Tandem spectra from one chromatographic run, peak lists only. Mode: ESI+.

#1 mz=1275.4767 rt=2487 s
(95.0095, 21%)
(96.9033, 30%)
(132.9260, 31%)
(147.9577, 34%)
(162.9847, 40%)
(232.1926, 43%)
(356.7791, 100%)
(446.7131, 45%)
(538.9081, 64%)
(620.8909, 74%)
(751.7810, 47%)

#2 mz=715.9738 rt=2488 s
(338.7715, 7%)
(356.7798, 57%)
(371.7667, 8%)
(372.7760, 6%)
(383.7798, 9%)
(384.7750, 100%)
(398.7684, 7%)
(399.7625, 30%)
(400.7702, 19%)
(425.8282, 7%)
(426.8219, 70%)
(430.7456, 6%)
(441.8087, 32%)
(442.8147, 7%)
(468.8690, 56%)
(472.7940, 7%)
(479.8482, 8%)
(483.8558, 28%)
(495.8443, 10%)
(510.9159, 66%)
(514.8383, 25%)
(515.8472, 8%)
(536.8879, 8%)
(542.9059, 26%)
(564.8807, 12%)
(578.9294, 36%)
(591.9401, 15%)
(605.9897, 27%)

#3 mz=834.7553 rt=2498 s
(81.0698, 3%)
(83.0855, 3%)
(86.0960, 5%)
(95.0856, 4%)
(109.1009, 3%)
(121.1007, 2%)
(123.1161, 2%)
(124.9994, 4%)
(135.1165, 2%)
(146.9811, 4%)
(184.0730, 100%)
(285.2477, 2%)
(313.2734, 4%)
(405.8483, 2%)
(496.7105, 2%)
(529.8261, 2%)
(535.4760, 9%)
(537.4885, 6%)
(549.4907, 5%)
(561.4880, 13%)
(563.5057, 10%)
(575.5049, 7%)
(577.5226, 9%)
(651.5307, 3%)

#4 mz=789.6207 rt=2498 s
(86.0961, 4%)
(115.0995, 1%)
(124.9996, 3%)
(184.0732, 100%)
(185.0764, 16%)
(186.0777, 6%)
(187.0811, 1%)
(258.0217, 1%)
(560.1609, 1%)
(789.6274, 3%)

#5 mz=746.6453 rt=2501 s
(74.0597, 31%)
(84.9768, 3%)
(86.0963, 4%)
(104.1065, 4%)
(184.0726, 100%)
(340.9221, 3%)
(350.3727, 3%)
(527.8730, 3%)

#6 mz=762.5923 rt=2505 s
(86.0963, 4%)
(180.1878, 1%)
(184.0731, 100%)
(185.0765, 23%)
(186.0776, 10%)
(251.2820, 1%)
(259.7567, 1%)
(412.8106, 1%)
(680.3209, 1%)
(762.5978, 2%)

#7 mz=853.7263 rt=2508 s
(184.0729, 10%)
(263.0424, 3%)
(329.3419, 3%)
(433.6590, 3%)
(549.4861, 10%)
(571.4719, 16%)
(575.5004, 5%)
(577.5195, 7%)
(597.4860, 11%)
(599.4966, 5%)
(625.5196, 4%)
(699.1862, 3%)
(853.7248, 100%)

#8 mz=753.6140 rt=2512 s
(86.0963, 3%)
(150.0024, 3%)
(184.0731, 100%)
(185.0764, 25%)
(186.0774, 14%)
(570.5491, 6%)
(605.7734, 3%)
(703.1479, 3%)
(715.1122, 2%)

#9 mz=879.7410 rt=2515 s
(74.0601, 44%)
(102.1275, 30%)
(135.1171, 30%)
(184.0732, 98%)
(305.9882, 31%)
(575.5062, 64%)
(576.5070, 88%)
(597.4868, 50%)
(598.4907, 100%)
(604.5379, 75%)
(676.9861, 33%)

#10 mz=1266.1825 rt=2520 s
(112.0865, 44%)
(343.7191, 74%)
(592.3638, 100%)
(1128.7028, 88%)
(1255.8073, 75%)

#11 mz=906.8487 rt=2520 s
(102.1273, 100%)
(102.8898, 5%)
(175.9332, 6%)
(184.0722, 6%)
(498.3475, 8%)
(534.0635, 6%)
(602.5257, 9%)
(623.4997, 9%)
(624.5106, 13%)
(626.5183, 7%)

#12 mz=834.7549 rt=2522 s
(86.0962, 5%)
(95.0850, 2%)
(96.1332, 1%)
(121.1007, 2%)
(124.9995, 2%)
(135.1175, 2%)
(146.9812, 2%)
(184.0732, 100%)
(184.1015, 2%)
(229.9083, 2%)
(239.7251, 1%)
(361.1346, 2%)
(523.4777, 3%)
(535.4728, 2%)
(545.4576, 2%)
(563.5084, 3%)
(570.5488, 7%)
(575.5049, 3%)
(592.5330, 8%)
(651.5309, 2%)
(834.7595, 27%)

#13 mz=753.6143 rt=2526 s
(86.0962, 3%)
(124.9998, 3%)
(184.0732, 100%)
(185.0765, 22%)
(186.0777, 8%)
(273.9862, 2%)
(570.5491, 8%)

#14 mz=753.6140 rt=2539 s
(72.0921, 2%)
(86.0963, 2%)
(99.9157, 2%)
(124.9999, 2%)
(184.0731, 100%)
(184.1008, 3%)
(185.0765, 21%)
(186.0781, 9%)
(293.2422, 2%)
(323.6838, 2%)
(411.1642, 2%)
(570.5470, 5%)

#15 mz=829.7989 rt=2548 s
(81.0697, 4%)
(83.0853, 2%)
(85.1009, 2%)
(95.0853, 7%)
(97.1011, 2%)
(109.1008, 5%)
(111.1167, 1%)
(121.1005, 2%)
(123.1167, 4%)
(135.1165, 2%)
(184.0728, 8%)
(225.2213, 8%)
(254.2850, 1%)
(272.2960, 5%)
(348.8651, 1%)
(523.4727, 41%)
(523.5623, 1%)
(569.5420, 2%)
(570.4675, 2%)
(570.5477, 100%)
(570.6959, 2%)
(607.2329, 1%)

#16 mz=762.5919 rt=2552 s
(86.0960, 3%)
(88.1124, 2%)
(124.9996, 2%)
(184.0730, 100%)
(185.0763, 21%)
(186.0774, 10%)
(213.1970, 2%)
(291.1474, 2%)
(549.5163, 2%)
(762.5862, 4%)

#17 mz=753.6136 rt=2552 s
(86.0963, 4%)
(115.0603, 2%)
(124.9992, 3%)
(184.0732, 100%)
(185.0766, 26%)
(186.0779, 11%)
(190.0599, 2%)
(570.5547, 3%)
(655.5979, 2%)

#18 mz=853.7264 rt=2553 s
(81.0697, 5%)
(86.0955, 5%)
(184.0732, 17%)
(230.9328, 6%)
(513.4617, 7%)
(575.5024, 7%)
(597.4822, 18%)
(853.7216, 100%)

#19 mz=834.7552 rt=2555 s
(86.0420, 2%)
(86.0962, 5%)
(95.0855, 2%)
(124.9997, 2%)
(146.9818, 3%)
(184.0730, 100%)
(195.1798, 2%)
(202.2496, 2%)
(269.2192, 2%)
(440.9034, 2%)
(442.3780, 2%)
(535.4764, 3%)
(549.4965, 2%)
(570.5515, 4%)
(592.5341, 4%)
(651.5309, 4%)
(834.7535, 11%)

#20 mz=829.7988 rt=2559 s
(80.9530, 1%)
(81.0693, 4%)
(83.0853, 2%)
(84.0882, 2%)
(85.1012, 2%)
(95.0850, 6%)
(97.1013, 2%)
(100.9603, 2%)
(109.1006, 5%)
(121.1008, 3%)
(123.1161, 2%)
(135.1168, 2%)
(137.1322, 2%)
(149.1316, 2%)
(184.0725, 8%)
(225.2200, 8%)
(272.2943, 5%)
(523.4714, 37%)
(570.4402, 2%)
(570.5468, 100%)

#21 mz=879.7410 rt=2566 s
(95.0854, 5%)
(98.8901, 4%)
(184.0734, 9%)
(487.3338, 3%)
(575.5017, 8%)
(577.5161, 6%)
(597.4878, 10%)
(599.5017, 10%)
(601.5208, 12%)
(623.5007, 12%)
(814.8453, 3%)
(879.7399, 100%)

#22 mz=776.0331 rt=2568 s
(356.7801, 25%)
(374.7882, 12%)
(384.7743, 83%)
(396.8097, 11%)
(399.7624, 26%)
(400.7691, 33%)
(425.8332, 16%)
(426.8216, 78%)
(441.8086, 31%)
(442.8154, 9%)
(468.8675, 65%)
(472.7889, 9%)
(483.8549, 37%)
(495.8422, 16%)
(510.9154, 100%)
(514.8380, 58%)
(515.8448, 14%)
(525.8981, 8%)
(526.9114, 27%)
(542.9046, 63%)
(552.9627, 19%)
(563.9442, 11%)
(564.8770, 10%)
(578.9290, 54%)
(591.9362, 14%)
(605.9894, 37%)
(610.9137, 11%)
(715.9742, 24%)

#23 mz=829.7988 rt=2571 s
(73.9407, 2%)
(75.0568, 2%)
(81.0695, 4%)
(83.0854, 2%)
(95.0850, 5%)
(97.1008, 2%)
(109.1006, 4%)
(121.1007, 2%)
(123.1161, 3%)
(135.1162, 2%)
(149.1323, 2%)
(152.1715, 2%)
(184.0725, 9%)
(225.2200, 5%)
(254.2827, 2%)
(272.2964, 5%)
(351.7433, 2%)
(470.1501, 2%)
(523.4711, 42%)
(570.5465, 100%)
(570.6504, 4%)
(679.2020, 2%)

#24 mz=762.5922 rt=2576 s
(86.0963, 4%)
(87.0992, 2%)
(134.1460, 2%)
(183.0762, 2%)
(184.0731, 100%)
(185.0765, 21%)
(186.0777, 12%)
(413.7386, 2%)
(666.8840, 2%)
(762.5944, 3%)

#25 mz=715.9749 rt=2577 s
(338.7729, 6%)
(355.7831, 5%)
(356.7806, 53%)
(371.7681, 6%)
(383.7779, 6%)
(384.7755, 100%)
(398.7788, 5%)
(399.7634, 36%)
(400.7711, 21%)
(425.8304, 9%)
(426.8226, 68%)
(441.8103, 31%)
(442.8161, 7%)
(468.8701, 51%)
(472.7926, 13%)
(479.8487, 6%)
(483.8573, 28%)
(495.8466, 10%)
(510.9166, 64%)
(514.8408, 31%)
(515.8448, 9%)
(536.8869, 6%)
(542.9072, 22%)
(563.9487, 5%)
(564.8754, 9%)
(578.9297, 27%)
(591.9396, 11%)
(605.9888, 21%)

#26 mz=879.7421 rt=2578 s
(150.0826, 6%)
(182.8766, 5%)
(184.0729, 19%)
(344.3668, 6%)
(407.7861, 6%)
(575.5063, 10%)
(577.5165, 8%)
(597.4824, 17%)
(599.5001, 13%)
(623.4996, 18%)
(744.7496, 7%)
(879.7407, 100%)

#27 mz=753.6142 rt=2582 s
(86.0965, 4%)
(112.9706, 2%)
(169.8403, 2%)
(184.0731, 100%)
(185.0760, 26%)
(185.8230, 3%)
(186.0773, 9%)
(430.0337, 2%)
(559.6791, 2%)
(570.5452, 3%)

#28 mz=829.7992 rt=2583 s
(81.0699, 4%)
(83.0855, 3%)
(95.0849, 7%)
(109.1008, 3%)
(184.0725, 11%)
(272.2934, 3%)
(330.1017, 4%)
(523.4723, 35%)
(570.5469, 100%)

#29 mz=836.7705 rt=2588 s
(86.0960, 6%)
(95.0853, 3%)
(97.1010, 3%)
(123.1171, 4%)
(125.0004, 4%)
(184.0730, 100%)
(206.1238, 3%)
(346.4036, 3%)
(537.4886, 15%)
(549.4942, 6%)
(551.5043, 11%)
(563.5062, 25%)
(565.5168, 6%)
(577.5199, 11%)
(624.0015, 4%)
(653.6032, 4%)

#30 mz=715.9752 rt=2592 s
(204.2097, 6%)
(251.1520, 5%)
(280.0092, 5%)
(306.9016, 5%)
(356.7799, 49%)
(371.7678, 8%)
(372.7749, 6%)
(383.7811, 6%)
(384.7756, 100%)
(398.7677, 5%)
(399.2551, 5%)
(399.7630, 31%)
(400.7705, 20%)
(426.8226, 72%)
(441.8095, 39%)
(442.8113, 7%)
(454.3185, 6%)
(468.8699, 53%)
(483.8570, 32%)
(495.8465, 7%)
(510.9174, 62%)
(514.8394, 32%)
(515.8481, 8%)
(542.9047, 21%)
(564.8781, 8%)
(578.9293, 27%)
(591.9363, 14%)
(605.9895, 21%)

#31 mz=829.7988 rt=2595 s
(81.0700, 4%)
(85.1015, 4%)
(95.0855, 10%)
(142.1560, 5%)
(184.0733, 16%)
(225.2211, 5%)
(272.2948, 6%)
(400.6889, 4%)
(523.4728, 34%)
(570.5484, 100%)
(586.9322, 4%)

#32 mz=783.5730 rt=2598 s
(86.0963, 6%)
(124.9996, 2%)
(146.9815, 2%)
(184.0731, 100%)
(185.0764, 14%)
(345.9508, 1%)
(395.8731, 1%)
(600.5071, 2%)
(691.3870, 1%)
(783.5742, 2%)

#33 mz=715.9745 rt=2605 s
(136.8844, 5%)
(194.1738, 5%)
(356.7798, 48%)
(370.7852, 5%)
(371.7663, 10%)
(382.7931, 5%)
(384.7747, 100%)
(399.7628, 39%)
(400.7696, 26%)
(425.7745, 6%)
(426.8215, 61%)
(430.7435, 6%)
(441.8096, 37%)
(468.8680, 61%)
(472.7922, 11%)
(479.8445, 9%)
(483.8559, 29%)
(495.8459, 10%)
(510.9157, 63%)
(514.8386, 20%)
(515.8478, 6%)
(542.9058, 11%)
(564.8808, 8%)
(578.9283, 32%)
(591.9386, 11%)
(605.9893, 24%)

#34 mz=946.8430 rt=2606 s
(88.0755, 100%)
(88.1119, 88%)
(114.7931, 4%)
(119.0560, 4%)
(181.5654, 17%)
(181.5857, 23%)

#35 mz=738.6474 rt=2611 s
(101.0176, 4%)
(106.8664, 4%)
(184.0727, 100%)
(185.0761, 14%)
(299.6808, 5%)

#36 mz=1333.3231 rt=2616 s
(132.9326, 18%)
(135.0814, 15%)
(284.2864, 25%)
(369.3504, 100%)
(736.1407, 27%)

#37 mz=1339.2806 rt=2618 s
(226.0055, 29%)
(236.8379, 27%)
(312.2897, 33%)
(323.8697, 32%)
(414.2317, 30%)
(435.9111, 32%)
(466.8116, 29%)
(680.6340, 100%)
(681.6378, 93%)
(691.6409, 28%)
(734.2795, 28%)
(764.2314, 29%)

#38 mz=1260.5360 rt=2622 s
(137.9424, 15%)
(183.9001, 17%)
(412.7685, 32%)
(511.8494, 46%)
(538.9202, 22%)
(620.9007, 100%)
(760.2173, 23%)

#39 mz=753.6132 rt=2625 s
(86.0964, 3%)
(184.0731, 100%)
(185.0765, 25%)
(186.0777, 9%)
(379.6986, 2%)
(562.9611, 2%)
(570.5503, 3%)

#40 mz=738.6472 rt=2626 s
(88.0754, 10%)
(88.1120, 4%)
(89.0792, 2%)
(96.9111, 2%)
(136.0526, 2%)
(160.9051, 2%)
(160.9223, 2%)
(184.0731, 100%)
(185.0764, 14%)
(202.8993, 2%)
(215.7797, 2%)
(315.9499, 2%)
(338.1739, 2%)

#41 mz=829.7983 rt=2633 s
(92.9555, 5%)
(95.0851, 8%)
(158.0419, 4%)
(184.0725, 40%)
(523.4718, 37%)
(555.4786, 5%)
(570.5464, 100%)
(583.8053, 5%)
(665.5960, 5%)

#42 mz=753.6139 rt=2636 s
(86.0962, 3%)
(124.9997, 2%)
(184.0731, 100%)
(185.0765, 15%)

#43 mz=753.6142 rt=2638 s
(86.0962, 3%)
(122.0530, 3%)
(184.0731, 100%)
(185.0766, 34%)
(186.0779, 14%)
(242.1461, 3%)
(409.0700, 3%)
(570.5460, 6%)
(731.9584, 3%)

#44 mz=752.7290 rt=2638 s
(86.0966, 5%)
(102.1274, 29%)
(166.2177, 3%)
(184.0728, 100%)
(237.0576, 3%)
(289.2289, 4%)
(338.2001, 4%)

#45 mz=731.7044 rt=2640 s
(74.0599, 21%)
(139.0963, 3%)
(158.0823, 3%)
(184.0731, 100%)
(198.0987, 4%)
(202.2120, 3%)

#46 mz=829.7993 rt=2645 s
(73.9160, 5%)
(184.0727, 31%)
(225.2198, 12%)
(492.3776, 6%)
(523.4696, 39%)
(570.5462, 100%)
(713.2711, 7%)

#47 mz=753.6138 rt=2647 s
(102.1275, 16%)
(126.0122, 4%)
(128.9171, 4%)
(129.9038, 4%)
(174.8097, 4%)
(184.0730, 100%)
(213.0857, 4%)

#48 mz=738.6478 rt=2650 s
(86.0963, 5%)
(88.1117, 4%)
(184.0730, 100%)
(206.9610, 3%)
(226.2393, 3%)

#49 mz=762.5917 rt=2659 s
(86.0963, 2%)
(96.0477, 2%)
(122.9988, 2%)
(184.0731, 100%)
(185.0765, 22%)
(186.0777, 10%)
(452.5500, 2%)
(546.5999, 2%)
(762.5905, 4%)

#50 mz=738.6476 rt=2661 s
(86.0962, 4%)
(88.1122, 3%)
(97.0497, 2%)
(184.0731, 100%)
(238.1631, 3%)
(436.7666, 3%)
(449.1559, 3%)

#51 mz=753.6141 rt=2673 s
(86.0961, 4%)
(184.0731, 100%)
(185.0765, 27%)
(186.0773, 13%)
(399.3104, 3%)

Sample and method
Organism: Homo sapiens
MS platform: Orbitrap Eclipse
Preparation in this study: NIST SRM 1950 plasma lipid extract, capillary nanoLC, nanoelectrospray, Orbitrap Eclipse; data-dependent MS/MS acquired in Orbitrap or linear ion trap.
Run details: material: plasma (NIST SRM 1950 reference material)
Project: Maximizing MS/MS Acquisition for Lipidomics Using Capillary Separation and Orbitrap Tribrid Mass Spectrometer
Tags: lipidomics, nanoLC, tribrid instrument
